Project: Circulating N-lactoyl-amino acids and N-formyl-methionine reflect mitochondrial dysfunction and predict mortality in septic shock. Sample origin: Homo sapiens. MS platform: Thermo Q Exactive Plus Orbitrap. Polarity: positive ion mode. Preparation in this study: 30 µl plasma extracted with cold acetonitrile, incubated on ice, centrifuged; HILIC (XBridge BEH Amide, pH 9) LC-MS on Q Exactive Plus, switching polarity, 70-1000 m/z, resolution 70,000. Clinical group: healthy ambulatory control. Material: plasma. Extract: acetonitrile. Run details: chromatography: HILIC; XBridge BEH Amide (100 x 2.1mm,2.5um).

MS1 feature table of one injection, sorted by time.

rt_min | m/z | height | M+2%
4.80 | 190.026 | 3.1e5 | -
4.80 | 241.079 | 2.9e5 | -
4.80 | 495.076 | 2.7e5 | -
4.80 | 349.073 | 2.7e5 | -
4.80 | 107.049 | 2.4e5 | -
4.80 | 168.044 | 2.2e5 | -
4.80 | 306.030 | 2.1e5 | -
4.80 | 348.068 | 1.6e5 | -
4.80 | 392.113 | 1.6e5 | -
4.80 | 241.154 | 1.5e5 | -
4.80 | 134.060 | 1.3e5 | -
4.80 | 385.070 | 1.3e5 | -
4.80 | 220.037 | 1.2e5 | -
4.80 | 413.054 | 1.1e5 | -
4.80 | 219.097 | 1.1e5 | -
4.80 | 216.027 | 9.1e4 | -
4.80 | 89.071 | 6.4e4 | -
4.82 | 160.037 | 1.1e6 | -
4.82 | 139.052 | 4.5e5 | -
4.82 | 390.105 | 4.2e5 | -
4.82 | 245.948 | 2.5e5 | -
4.82 | 221.076 | 2.5e5 | -
4.82 | 224.113 | 1.8e5 | -
4.82 | 408.074 | 1.7e5 | -
4.82 | 176.011 | 1.5e5 | -
4.82 | 246.108 | 1.4e5 | -
4.82 | 181.046 | 1.3e5 | -
4.82 | 90.091 | 1.1e5 | -
4.82 | 406.079 | 1.1e5 | -
4.82 | 494.079 | 1.1e5 | -
4.82 | 413.083 | 1.0e5 | -
4.82 | 339.141 | 8.9e4 | -
4.82 | 92.049 | 7.9e4 | -
4.82 | 269.161 | 7.5e4 | -
4.82 | 92.037 | 5.0e4 | -
4.84 | 110.060 | 7.7e5 | -
4.84 | 136.043 | 5.7e5 | -
4.84 | 407.076 | 4.2e5 | -
4.84 | 337.109 | 3.0e5 | -
4.84 | 201.984 | 2.9e5 | -
